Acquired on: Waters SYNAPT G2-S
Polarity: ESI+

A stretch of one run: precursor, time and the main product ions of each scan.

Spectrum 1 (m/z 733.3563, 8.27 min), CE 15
peak_mz, RelativeIntensity
110.0716, 72
129.1016, 33
323.1340, 32
512.9440, 35
561.7982, 35
593.6267, 39
614.2610, 33
647.3344, 35
680.8415, 34
689.3428, 36
696.0988, 38
696.9915, 33
706.6204, 35
708.5563, 100
710.3193, 33
722.2394, 33
728.3724, 62
730.9116, 45

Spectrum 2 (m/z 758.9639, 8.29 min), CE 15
peak_mz, RelativeIntensity
110.0714, 48
129.1026, 80
136.0760, 48
141.1019, 41
316.1119, 100
608.9696, 48
628.3209, 40
688.3298, 39
689.3015, 45
689.9757, 52
693.5977, 47
700.1478, 42
704.3597, 69
710.3662, 45
716.2789, 44
745.1978, 53
747.0306, 60
750.3836, 57

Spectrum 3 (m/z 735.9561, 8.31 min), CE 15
peak_mz, RelativeIntensity
110.0723, 85
136.0740, 69
143.1204, 100
195.0818, 84
549.2626, 67
651.0199, 66
657.7236, 60
662.9778, 82
666.3073, 66
669.2809, 71
699.1804, 64
713.3655, 80
716.3029, 84
719.3137, 65
725.7015, 70
731.1002, 86
731.6248, 60
732.3461, 89

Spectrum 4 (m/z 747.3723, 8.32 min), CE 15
peak_mz, RelativeIntensity
115.0891, 44
136.0758, 46
155.0828, 43
244.1283, 82
653.9259, 72
665.0831, 76
676.8513, 48
686.6678, 49
711.3585, 48
713.6442, 44
714.5833, 49
717.6665, 46
730.3483, 46
732.8152, 49
734.0917, 43
741.8487, 46
747.3655, 55
747.3771, 100

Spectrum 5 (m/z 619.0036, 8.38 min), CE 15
peak_mz, RelativeIntensity
120.0821, 35
129.1033, 33
159.0919, 22
219.1260, 24
227.1008, 39
309.0731, 23
397.2259, 24
454.1355, 21
492.3308, 27
509.4897, 25
543.3167, 37
558.0822, 29
572.4446, 38
575.6490, 20
586.4594, 21
590.3047, 23
612.8099, 20
618.9961, 100

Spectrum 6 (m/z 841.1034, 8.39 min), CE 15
peak_mz, RelativeIntensity
155.0815, 64
169.0971, 82
169.1332, 61
686.3820, 51
736.8497, 50
748.4383, 52
776.0317, 59
785.7192, 69
786.5524, 55
792.9263, 79
812.3698, 50
822.0853, 53
822.8709, 49
831.7959, 70
833.0828, 100
833.5609, 50
837.3831, 50
837.6452, 70

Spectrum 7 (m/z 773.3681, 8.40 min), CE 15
peak_mz, RelativeIntensity
129.1019, 70
229.1024, 50
625.2886, 54
707.8713, 78
722.2734, 57
728.3679, 56
728.5401, 60
731.9564, 56
735.5567, 53
739.3682, 65
745.9972, 55
750.5936, 61
759.6458, 58
763.8497, 51
765.1124, 73
765.3358, 73
769.9626, 100
773.3734, 70

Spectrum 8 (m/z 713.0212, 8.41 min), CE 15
peak_mz, RelativeIntensity
129.1027, 79
185.0926, 73
195.1141, 45
199.1074, 95
227.1026, 59
647.3198, 84
651.6591, 85
651.6708, 45
652.3273, 100
655.9518, 44
656.1483, 61
664.3381, 71
679.3245, 45
680.9618, 41
681.5809, 42
706.3759, 54
708.7535, 42
709.1611, 46

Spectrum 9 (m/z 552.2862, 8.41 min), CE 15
peak_mz, RelativeIntensity
110.0692, 48
120.0814, 100
129.1052, 70
136.0729, 54
136.0772, 49
155.0810, 47
225.1740, 48
479.0867, 50
497.9854, 75
498.7435, 65
504.2896, 92
508.2591, 48
509.5813, 48
518.7186, 51
535.5558, 49
537.8829, 48
538.2571, 54
552.2938, 73

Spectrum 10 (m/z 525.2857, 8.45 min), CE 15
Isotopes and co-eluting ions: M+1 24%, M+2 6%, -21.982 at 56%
peak_mz, RelativeIntensity
525.2850, 100

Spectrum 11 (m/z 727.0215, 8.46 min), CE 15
peak_mz, RelativeIntensity
108.0722, 68
110.0713, 53
120.0831, 100
155.0810, 71
231.0600, 72
341.1615, 54
543.2070, 75
606.5771, 56
683.6498, 60
707.8173, 74
707.8423, 52
712.8732, 70
713.3873, 59
713.9309, 60
719.8586, 71
721.2304, 52
721.6297, 60
722.8749, 80

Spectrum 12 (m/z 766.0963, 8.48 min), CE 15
peak_mz, RelativeIntensity
115.0866, 21
129.1028, 35
181.0644, 36
226.1189, 18
434.2009, 18
658.6810, 20
684.0524, 18
685.2908, 24
704.3406, 21
728.1731, 18
728.9637, 18
738.4102, 29
739.8867, 18
740.7161, 22
756.6913, 22
757.3440, 18
766.0854, 85
766.0988, 100

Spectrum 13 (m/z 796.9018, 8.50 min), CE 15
peak_mz, RelativeIntensity
120.0815, 4
129.1026, 7
211.1373, 4
259.1024, 4
294.1773, 5
459.1732, 4
488.2489, 6
505.2679, 7
505.2813, 6
615.8343, 4
673.3570, 8
673.3765, 10
674.3716, 5
780.0504, 4
782.5031, 5
783.4785, 4
788.3962, 5
796.9002, 100

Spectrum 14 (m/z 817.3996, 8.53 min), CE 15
peak_mz, RelativeIntensity
120.0814, 12
227.1024, 22
744.3731, 14
750.6871, 11
751.3807, 13
756.3762, 29
756.6940, 12
756.7187, 100
757.0491, 15
757.3762, 14
767.3070, 17
767.9359, 12
780.3894, 21
781.0549, 14
806.8661, 15
813.5780, 11
815.7241, 12
817.4056, 11

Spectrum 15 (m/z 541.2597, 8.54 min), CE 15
peak_mz, RelativeIntensity
116.0719, 13
120.0819, 32
129.1007, 15
137.0699, 11
157.0778, 16
169.1330, 12
202.1279, 12
226.1197, 12
231.0399, 10
370.7006, 12
371.2417, 12
379.7149, 16
416.2722, 11
457.2518, 10
466.1389, 18
467.2250, 14
473.9055, 10
541.2610, 100

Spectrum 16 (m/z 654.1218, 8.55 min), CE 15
peak_mz, RelativeIntensity
120.0816, 77
129.0649, 69
129.1014, 69
136.0743, 65
183.1539, 79
195.0762, 100
483.7421, 55
506.5685, 53
539.0163, 53
588.2786, 57
593.7045, 69
595.6238, 67
608.6869, 64
612.4909, 53
622.6165, 59
634.2324, 55
640.3278, 63
642.8026, 60

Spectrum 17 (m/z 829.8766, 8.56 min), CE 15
peak_mz, RelativeIntensity
110.0741, 73
169.0590, 53
201.0912, 60
437.0823, 44
706.7073, 64
746.5608, 56
757.3563, 46
773.4487, 44
781.1250, 78
782.8371, 82
794.6655, 48
803.6588, 56
804.0377, 69
804.9051, 76
807.8719, 49
825.3262, 48
826.7239, 100
829.8801, 87

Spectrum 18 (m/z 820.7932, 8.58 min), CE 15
peak_mz, RelativeIntensity
136.0748, 45
185.0908, 100
214.1192, 63
256.1310, 62
327.1647, 99
723.0715, 52
723.3111, 47
751.6966, 70
755.3564, 54
757.8666, 57
761.3586, 46
764.4897, 50
780.3453, 60
794.5865, 58
797.3907, 60
802.9694, 65
805.3639, 54
818.9716, 53

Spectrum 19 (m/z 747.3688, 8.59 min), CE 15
peak_mz, RelativeIntensity
110.0707, 20
129.1043, 54
136.0750, 27
147.0775, 36
173.7908, 48
218.0876, 22
226.1142, 28
244.1307, 28
341.1766, 42
341.1849, 37
606.2874, 20
635.1033, 27
686.3351, 24
707.6973, 24
726.4814, 28
729.2399, 24
742.8605, 21
747.3746, 100

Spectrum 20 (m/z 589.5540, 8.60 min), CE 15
peak_mz, RelativeIntensity
110.0720, 93
126.0566, 62
136.0758, 72
155.0819, 100
183.1489, 47
210.1238, 52
231.1198, 60
347.6644, 64
425.1963, 64
437.7674, 52
447.2353, 47
473.2489, 49
525.7704, 50
550.7520, 53
554.3117, 66
566.7925, 64
576.2755, 62
586.7930, 45

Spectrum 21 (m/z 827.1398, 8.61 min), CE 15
peak_mz, RelativeIntensity
724.3313, 99
746.3915, 90
765.8972, 87
783.5664, 74
785.2292, 100
787.1852, 80
788.5729, 81
794.6660, 80
796.9290, 80
800.5895, 85
804.9120, 74
805.8724, 82
806.3576, 72
806.6862, 76
816.3737, 68
822.9088, 69
825.1734, 75
827.1517, 81

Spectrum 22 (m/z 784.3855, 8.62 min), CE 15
peak_mz, RelativeIntensity
136.0630, 41
240.1340, 29
343.2024, 23
348.0618, 20
348.0717, 39
439.0985, 27
662.0040, 22
720.8257, 30
724.0117, 20
725.7153, 20
730.9689, 18
740.6970, 19
761.3647, 25
770.3070, 20
773.3969, 23
778.3845, 20
779.7183, 26
784.3824, 100

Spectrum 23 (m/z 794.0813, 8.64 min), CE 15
peak_mz, RelativeIntensity
129.1010, 65
650.7485, 38
652.4948, 38
715.1415, 44
724.7114, 61
730.2238, 58
731.1413, 39
734.6658, 41
744.6116, 100
749.0776, 49
752.5779, 50
761.3646, 38
762.3583, 42
764.5739, 37
778.3582, 73
786.2643, 69
792.2073, 51
792.3580, 47

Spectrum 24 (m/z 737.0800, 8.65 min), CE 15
peak_mz, RelativeIntensity
129.1033, 40
195.1109, 24
386.2113, 15
532.9396, 20
604.2400, 16
608.1069, 21
660.5925, 21
686.4022, 16
694.9009, 29
695.3947, 45
695.9008, 20
700.5906, 16
703.2151, 23
717.2272, 22
721.1060, 28
733.1472, 21
734.9820, 26
737.0851, 100

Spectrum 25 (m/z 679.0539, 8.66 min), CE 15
peak_mz, RelativeIntensity
120.0800, 76
129.1025, 100
166.0537, 34
195.0902, 35
240.1368, 26
340.2798, 34
566.5975, 27
586.8724, 30
589.5829, 29
618.9794, 49
630.3229, 41
636.3060, 28
636.7101, 33
649.8273, 31
651.7664, 54
655.5407, 27
670.7832, 56
679.0605, 46

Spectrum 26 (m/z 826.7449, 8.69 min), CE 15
peak_mz, RelativeIntensity
169.1322, 21
185.0932, 19
528.2957, 20
562.2794, 59
633.3126, 40
644.3328, 36
670.3038, 28
740.3607, 31
753.5394, 21
763.3718, 20
769.8143, 19
770.3591, 25
792.3123, 19
795.3707, 100
796.3668, 26
811.2986, 24
812.3537, 21
818.8986, 21

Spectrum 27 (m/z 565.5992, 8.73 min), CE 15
peak_mz, RelativeIntensity
120.0801, 12
129.1022, 100
130.0867, 9
185.0927, 17
186.0329, 9
209.0924, 10
213.0851, 28
226.1185, 33
240.1348, 18
244.1283, 11
262.1401, 17
409.2093, 18
523.6912, 10
528.3021, 13
537.2982, 13
553.9135, 9
565.5933, 32
565.6060, 15

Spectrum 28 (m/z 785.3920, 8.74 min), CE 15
peak_mz, RelativeIntensity
110.0710, 11
129.1019, 18
136.0592, 23
158.0406, 12
186.0330, 100
188.0281, 16
348.0706, 13
439.0960, 28
455.2028, 38
568.2924, 25
639.3247, 11
672.3279, 15
724.3654, 12
749.0316, 14
751.5882, 11
763.3689, 11
764.5419, 16
785.3888, 99

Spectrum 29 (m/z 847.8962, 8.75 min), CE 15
peak_mz, RelativeIntensity
129.1023, 22
209.0907, 10
226.1188, 11
645.5318, 14
682.3506, 9
749.1099, 16
773.2772, 9
785.3823, 13
794.8546, 9
805.5922, 9
812.0464, 9
825.2211, 9
834.4167, 10
838.8000, 12
842.0081, 10
842.8434, 9
845.7309, 11
847.8991, 100

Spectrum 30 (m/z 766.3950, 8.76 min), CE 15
peak_mz, RelativeIntensity
235.1160, 16
323.2041, 17
552.2678, 17
593.7905, 26
626.3132, 17
688.3177, 18
743.0372, 15
743.4698, 17
747.5427, 17
751.7218, 34
752.0452, 100
752.3676, 20
752.3831, 35
753.0591, 19
753.5915, 21
755.7392, 15
760.7238, 18
766.3979, 51

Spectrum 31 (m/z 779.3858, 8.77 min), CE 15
peak_mz, RelativeIntensity
377.2179, 7
490.3015, 10
536.3008, 4
619.3397, 34
620.3405, 9
621.3544, 4
647.3381, 8
665.3458, 13
690.3776, 13
691.3730, 5
742.5330, 4
760.3068, 5
762.3542, 14
762.3721, 7
763.3569, 6
765.1196, 4
767.0543, 5
779.3855, 100

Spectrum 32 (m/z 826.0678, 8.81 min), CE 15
peak_mz, RelativeIntensity
185.0914, 64
213.1295, 36
753.0383, 38
756.1032, 49
759.3673, 98
759.6978, 52
759.7106, 53
760.0192, 42
793.4308, 38
793.9172, 34
795.5464, 41
797.6595, 34
799.0875, 34
816.3850, 40
817.3840, 38
822.0321, 38
823.7338, 100
826.0695, 71

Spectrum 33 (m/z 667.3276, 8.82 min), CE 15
peak_mz, RelativeIntensity
110.0718, 100
120.0821, 74
129.1016, 69
136.0756, 50
137.0805, 46
496.2428, 47
516.4990, 49
551.5184, 57
561.9097, 49
589.2966, 67
627.7458, 45
632.6397, 72
633.8086, 71
636.5474, 63
652.7454, 53
660.3061, 53
662.3212, 49
667.3263, 46

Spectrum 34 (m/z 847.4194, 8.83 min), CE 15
peak_mz, RelativeIntensity
110.0714, 57
587.4861, 51
737.5328, 47
787.3739, 46
790.3818, 53
807.8162, 46
817.3099, 52
822.5452, 47
830.3486, 62
833.3571, 55
834.0950, 47
841.7325, 46
842.9077, 50
843.1259, 51
845.1034, 57
845.4146, 100
845.8926, 61
847.4126, 79

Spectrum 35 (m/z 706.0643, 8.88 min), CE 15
peak_mz, RelativeIntensity
110.0715, 54
110.0757, 67
129.1003, 60
129.1044, 80
136.0743, 67
173.1288, 32
183.1488, 41
186.1245, 38
199.1050, 39
227.0995, 46
468.9180, 41
638.7120, 35
640.1120, 32
647.2867, 45
684.4764, 100
687.7348, 38
699.6799, 38
700.5357, 44

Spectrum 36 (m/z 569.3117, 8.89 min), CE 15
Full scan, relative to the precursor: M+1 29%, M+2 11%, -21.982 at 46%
peak_mz, RelativeIntensity
569.3121, 100

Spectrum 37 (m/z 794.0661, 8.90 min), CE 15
peak_mz, RelativeIntensity
129.1016, 50
183.1482, 51
636.3306, 32
679.3859, 44
703.0551, 32
712.8339, 47
717.7095, 34
732.6874, 35
732.7084, 39
733.0408, 100
735.8630, 36
744.6144, 53
757.0606, 46
762.3834, 36
763.1350, 37
772.8573, 44
775.3472, 35
792.4019, 35

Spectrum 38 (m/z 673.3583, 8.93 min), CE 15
peak_mz, RelativeIntensity
129.1034, 100
155.0815, 42
169.1326, 92
183.1487, 45
203.1165, 62
501.2733, 43
529.2620, 42
531.5275, 46
568.0307, 50
568.2811, 40
568.2933, 69
568.5317, 42
568.5488, 59
584.8342, 85
605.1519, 54
634.8597, 41
643.3605, 43
670.8983, 41

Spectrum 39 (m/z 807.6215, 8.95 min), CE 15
peak_mz, RelativeIntensity
129.1009, 29
461.0785, 14
690.7515, 11
700.7657, 8
751.7098, 18
757.0500, 10
757.3924, 20
765.8630, 9
777.2807, 13
794.3924, 10
800.9169, 8
802.9828, 11
804.0119, 9
804.4062, 9
804.6180, 14
805.0261, 11
805.7371, 9
807.6266, 100

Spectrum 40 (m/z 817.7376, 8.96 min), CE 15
peak_mz, RelativeIntensity
226.1168, 76
723.3865, 46
743.3945, 43
756.3666, 42
756.3790, 95
756.7033, 60
756.7177, 100
757.0537, 88
778.3890, 45
780.7256, 74
788.3375, 50
795.1881, 43
798.8856, 58
810.0256, 54
812.4117, 58
814.5823, 48
815.8753, 45
817.7466, 55

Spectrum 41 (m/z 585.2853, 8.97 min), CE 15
peak_mz, RelativeIntensity
120.0826, 43
126.0561, 33
129.1013, 43
212.1021, 42
260.1287, 31
297.1252, 31
310.8951, 32
375.1879, 34
401.1838, 33
430.2251, 33
527.7728, 30
532.6211, 35
564.2951, 30
565.5016, 51
565.8023, 42
574.0007, 34
582.3044, 42
585.2789, 100

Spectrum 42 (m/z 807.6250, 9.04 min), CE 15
peak_mz, RelativeIntensity
120.0797, 34
129.1022, 64
204.0910, 31
461.0796, 57
477.2042, 31
548.3118, 35
645.2642, 28
648.8057, 38
683.3215, 38
709.3822, 30
714.9393, 35
751.4752, 30
760.8265, 31
783.9830, 29
791.0007, 33
800.8990, 29
805.4001, 34
807.6212, 100

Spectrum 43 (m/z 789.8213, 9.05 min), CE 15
peak_mz, RelativeIntensity
129.0671, 50
212.1013, 63
506.2449, 46
625.2462, 56
626.0205, 53
661.5862, 57
673.2913, 67
679.9302, 62
696.0541, 44
709.9360, 51
774.1343, 56
774.6130, 44
781.3987, 73
783.8327, 95
785.8516, 53
786.8041, 53
787.8489, 50
789.8173, 100

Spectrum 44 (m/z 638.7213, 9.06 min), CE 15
peak_mz, RelativeIntensity
112.0883, 64
120.0784, 58
126.0561, 58
129.1027, 100
457.2748, 73
491.2482, 62
523.2482, 67
530.7722, 65
573.8909, 59
574.8346, 60
577.5443, 75
584.6434, 58
585.6312, 58
594.2537, 68
604.6177, 69
610.5769, 63
615.9838, 73
625.8076, 64

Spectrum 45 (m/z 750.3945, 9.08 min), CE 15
peak_mz, RelativeIntensity
120.0798, 40
129.1030, 100
229.0997, 47
410.2213, 45
499.2938, 42
630.8154, 52
635.5768, 61
689.3224, 52
692.3604, 99
692.6108, 48
692.6671, 49
692.8704, 45
707.3414, 71
714.0583, 41
737.8892, 49
741.6671, 47
745.4362, 79
745.7396, 54

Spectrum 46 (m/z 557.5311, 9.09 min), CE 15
peak_mz, RelativeIntensity
110.0721, 37
120.0805, 100
127.0906, 27
129.1014, 26
136.0770, 25
139.0863, 28
141.9984, 16
173.1276, 19
230.1234, 19
251.1145, 20
293.1718, 24
309.0055, 18
312.0533, 18
447.7519, 20
448.7088, 16
457.2347, 18
542.6143, 28
555.6306, 22

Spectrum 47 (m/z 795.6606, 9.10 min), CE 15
peak_mz, RelativeIntensity
129.1031, 11
713.8859, 15
726.0344, 10
760.7194, 9
766.3997, 14
770.3957, 10
772.8782, 10
775.8926, 9
780.4106, 13
780.8795, 10
783.3522, 9
784.7794, 10
785.4250, 10
789.2234, 11
789.2519, 13
793.8871, 10
794.0172, 14
795.6566, 100

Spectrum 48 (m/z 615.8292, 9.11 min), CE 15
peak_mz, RelativeIntensity
138.0914, 43
188.0700, 82
235.1174, 50
269.1551, 45
276.1124, 57
286.1502, 58
310.0981, 45
472.6546, 43
483.7469, 59
487.2237, 47
548.9115, 43
550.6541, 41
557.6188, 49
574.6010, 43
590.4982, 48
596.7998, 100
597.3035, 88
610.0974, 44

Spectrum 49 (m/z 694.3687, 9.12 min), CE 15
peak_mz, RelativeIntensity
110.0700, 76
129.0999, 69
129.1043, 66
136.0757, 51
609.0613, 60
612.5422, 49
645.3177, 75
647.4913, 72
651.2828, 71
660.3096, 52
665.7309, 57
668.5535, 51
676.1702, 86
688.0364, 52
689.9357, 48
690.3343, 58
691.2549, 72
694.3731, 100

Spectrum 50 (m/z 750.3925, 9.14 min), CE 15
peak_mz, RelativeIntensity
110.0716, 65
129.1029, 100
136.0742, 62
187.1082, 39
435.2358, 38
540.2620, 54
692.6108, 47
693.3617, 41
698.3715, 41
719.3491, 73
722.6285, 44
722.7797, 45
724.3353, 57
730.8546, 66
741.6699, 58
742.0073, 60
746.6644, 45
748.2523, 51

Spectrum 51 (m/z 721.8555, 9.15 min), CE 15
peak_mz, RelativeIntensity
129.1022, 50
348.2451, 38
574.1244, 46
585.5919, 40
631.5554, 32
633.1669, 37
636.2503, 55
650.3328, 38
667.3305, 100
674.8525, 53
680.6240, 36
693.8540, 52
695.6041, 36
701.3543, 52
709.7144, 32
712.0917, 37
718.1993, 40
721.8582, 43

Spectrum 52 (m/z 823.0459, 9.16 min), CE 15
peak_mz, RelativeIntensity
110.0727, 60
136.0762, 42
440.0954, 37
697.8834, 38
732.8042, 43
736.0453, 100
738.9941, 52
740.9490, 38
771.7649, 37
773.5159, 40
787.0245, 52
790.2283, 42
793.5536, 62
796.3341, 44
814.7731, 50
821.0705, 64
821.4587, 43
823.0510, 53

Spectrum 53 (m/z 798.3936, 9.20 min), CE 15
peak_mz, RelativeIntensity
501.2563, 68
594.2403, 100
648.3160, 76
659.8181, 59
710.5823, 58
717.8585, 58
720.8550, 56
738.9006, 56
758.0182, 57
761.3786, 55
763.1252, 57
768.1457, 54
769.4526, 74
773.3686, 58
773.8001, 83
778.3665, 62
778.3904, 91
778.6430, 85

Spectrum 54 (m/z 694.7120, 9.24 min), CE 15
peak_mz, RelativeIntensity
110.0717, 52
120.0813, 49
129.1021, 79
187.0721, 34
195.1123, 35
453.2628, 46
462.2485, 36
514.7146, 37
584.2488, 45
590.2309, 38
642.6752, 44
646.0072, 34
647.0325, 38
667.6794, 78
676.6671, 38
689.5753, 75
690.3398, 34
694.7155, 100

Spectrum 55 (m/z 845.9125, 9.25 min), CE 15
peak_mz, RelativeIntensity
110.0698, 56
199.1106, 56
756.3826, 90
769.2743, 70
776.9456, 62
801.3781, 87
817.4244, 61
821.9891, 56
822.4144, 76
826.6409, 77
830.4092, 67
830.5588, 73
830.7871, 62
832.7784, 57
843.4130, 62
843.5866, 61
844.0226, 64
845.9092, 100

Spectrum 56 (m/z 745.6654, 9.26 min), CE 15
peak_mz, RelativeIntensity
110.0720, 78
126.0553, 48
129.1023, 70
183.1465, 61
490.8632, 65
522.6615, 53
608.2986, 49
650.9952, 97
653.3766, 57
680.6441, 100
684.2180, 70
688.6046, 54
695.0198, 53
704.0294, 52
719.0403, 48
719.9735, 53
730.6053, 63
734.3510, 68

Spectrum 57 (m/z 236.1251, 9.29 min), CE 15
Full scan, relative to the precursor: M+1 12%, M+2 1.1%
peak_mz, RelativeIntensity
104.9585, 1
120.9523, 2
132.9044, 5
135.0267, 2
136.9049, 2
147.0145, 1
150.9140, 2
151.0420, 2
156.8936, 2
167.9169, 3
171.8516, 2
175.9184, 2
193.0294, 2
208.0936, 1
222.0958, 1
222.1049, 2
231.1418, 1
236.1244, 100

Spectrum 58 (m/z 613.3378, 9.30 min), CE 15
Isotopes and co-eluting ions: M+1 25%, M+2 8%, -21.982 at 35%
peak_mz, RelativeIntensity
613.3378, 100

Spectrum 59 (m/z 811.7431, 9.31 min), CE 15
peak_mz, RelativeIntensity
129.1029, 32
130.0659, 23
136.0767, 26
504.4362, 25
517.8412, 29
736.7751, 25
765.3546, 24
768.1068, 23
778.9703, 27
779.2022, 23
794.5164, 25
802.3940, 23
802.6183, 28
806.4052, 25
806.9518, 33
807.1776, 24
808.4973, 63
811.7404, 100

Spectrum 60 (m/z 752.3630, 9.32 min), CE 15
peak_mz, RelativeIntensity
127.0866, 17
136.0766, 10
155.0841, 14
169.1312, 12
401.1838, 13
555.8751, 12
600.8014, 10
601.3248, 11
674.3862, 10
675.3263, 14
682.3331, 14
702.3335, 12
724.3367, 13
732.1949, 12
732.3539, 12
750.3716, 14
750.8523, 9
752.3596, 100

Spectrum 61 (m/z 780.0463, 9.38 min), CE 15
peak_mz, RelativeIntensity
110.0702, 48
129.1022, 59
136.0780, 49
141.1035, 73
155.0807, 70
199.1115, 45
703.9453, 87
714.7930, 72
731.6296, 52
734.3817, 46
738.7649, 62
751.7446, 44
753.4616, 91
760.3786, 64
764.3793, 43
764.4232, 56
772.8569, 100
780.0447, 80

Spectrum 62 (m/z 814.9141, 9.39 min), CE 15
peak_mz, RelativeIntensity
110.0723, 93
129.1019, 66
226.1206, 59
317.1464, 100
607.2224, 57
644.6849, 59
719.3995, 61
738.4400, 67
745.8453, 69
749.3616, 62
763.1200, 84
768.7206, 82
780.5323, 66
787.2313, 64
789.4872, 80
798.6427, 79
799.1408, 77
811.4043, 60

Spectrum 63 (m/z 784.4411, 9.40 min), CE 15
peak_mz, RelativeIntensity
136.0607, 34
136.0746, 30
195.0824, 38
226.1208, 34
407.7145, 37
700.1891, 29
721.4069, 40
722.6103, 37
738.5622, 30
746.3222, 44
747.5858, 39
750.3729, 46
753.5504, 45
757.2206, 40
774.1343, 35
780.3061, 35
781.9824, 30
784.4340, 100

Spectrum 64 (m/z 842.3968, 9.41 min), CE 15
peak_mz, RelativeIntensity
110.0713, 51
153.1008, 100
169.0961, 54
580.3333, 47
751.7889, 42
771.0544, 50
776.5795, 41
781.2104, 46
790.0441, 49
797.9449, 48
798.4644, 42
803.9682, 64
808.5166, 42
814.3411, 46
814.4484, 49
837.0948, 43
837.9045, 44
842.3951, 45

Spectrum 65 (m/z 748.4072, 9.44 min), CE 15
peak_mz, RelativeIntensity
110.0712, 100
183.1494, 68
185.0906, 55
600.7995, 57
638.3890, 55
688.1199, 68
690.3754, 55
696.5054, 86
704.7617, 55
708.8426, 62
710.0867, 64
713.3693, 66
719.0458, 73
719.8869, 70
724.3707, 68
742.1162, 68
742.8127, 71
746.8032, 68

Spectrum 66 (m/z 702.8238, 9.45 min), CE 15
peak_mz, RelativeIntensity
102.0557, 31
104.0540, 49
129.1021, 100
146.0625, 41
174.0595, 36
195.1124, 52
229.1180, 36
254.1606, 49
303.1040, 32
363.2008, 33
589.4589, 32
609.3195, 40
612.2978, 31
649.8401, 52
654.8137, 41
668.3466, 49
681.1973, 38
697.5469, 43

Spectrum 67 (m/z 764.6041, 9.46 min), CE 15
peak_mz, RelativeIntensity
110.0727, 80
234.7693, 50
636.9124, 71
656.3287, 73
679.5909, 63
702.1301, 66
705.7717, 56
726.6332, 50
728.4600, 65
729.5930, 67
729.8328, 95
733.0643, 62
745.6528, 65
746.3480, 52
747.0110, 67
757.3898, 100
757.7239, 54
762.8893, 61

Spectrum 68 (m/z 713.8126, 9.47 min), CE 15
peak_mz, RelativeIntensity
110.0717, 9
115.0871, 10
120.0819, 14
129.1013, 26
198.1252, 8
226.1529, 9
230.1144, 8
309.8188, 9
512.2342, 8
626.7882, 11
642.1577, 8
666.6514, 14
669.0281, 10
672.1888, 8
699.3434, 14
700.1769, 8
709.5334, 12
713.8156, 100

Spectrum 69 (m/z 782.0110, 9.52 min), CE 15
peak_mz, RelativeIntensity
110.0703, 27
129.1021, 73
169.0954, 21
211.1428, 21
226.1537, 21
692.3545, 35
692.8532, 28
693.6078, 19
694.3687, 19
724.3909, 20
726.3124, 27
751.7150, 22
757.0496, 90
757.3832, 100
757.7189, 50
771.0170, 21
780.3801, 33
780.4016, 34

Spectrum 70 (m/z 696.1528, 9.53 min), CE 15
peak_mz, RelativeIntensity
102.0557, 45
110.0719, 91
129.1026, 92
130.0486, 65
136.0767, 92
155.0813, 53
183.1502, 57
570.2817, 67
627.9014, 59
628.2971, 56
631.3038, 100
631.5099, 97
632.4981, 46
673.9385, 50
678.0274, 48
692.3372, 68
692.7567, 48
696.1582, 73

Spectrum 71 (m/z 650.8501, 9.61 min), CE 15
peak_mz, RelativeIntensity
110.0718, 23
120.0801, 21
129.1022, 17
133.0861, 75
136.0757, 21
155.0827, 19
177.1120, 35
183.1487, 8
226.1180, 9
231.1210, 9
497.3484, 9
591.3585, 10
592.0884, 9
627.3030, 10
635.3812, 100
636.3732, 8
636.3826, 11
636.3940, 13

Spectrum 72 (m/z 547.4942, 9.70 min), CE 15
peak_mz, RelativeIntensity
110.0699, 43
120.0799, 27
129.0625, 23
129.1034, 100
167.0793, 26
183.1505, 28
213.1051, 24
226.1164, 20
227.1023, 31
251.1780, 27
377.2309, 22
421.2678, 27
427.6993, 27
470.2128, 21
488.7896, 25
494.5015, 29
521.6060, 23
531.2869, 22

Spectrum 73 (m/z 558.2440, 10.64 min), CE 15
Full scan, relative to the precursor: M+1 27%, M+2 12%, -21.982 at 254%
peak_mz, RelativeIntensity
528.3462, 1
540.2374, 1
542.2389, 1
558.2446, 100

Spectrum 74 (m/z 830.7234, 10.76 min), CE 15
peak_mz, RelativeIntensity
110.0704, 65
120.0807, 91
129.1015, 100
136.0733, 23
136.0779, 66
159.0893, 25
183.1481, 23
658.7086, 26
751.1525, 27
754.8869, 22
788.5211, 28
800.8939, 22
802.0972, 27
823.9701, 23
826.7330, 34
827.6917, 56
828.2969, 41
829.2140, 34
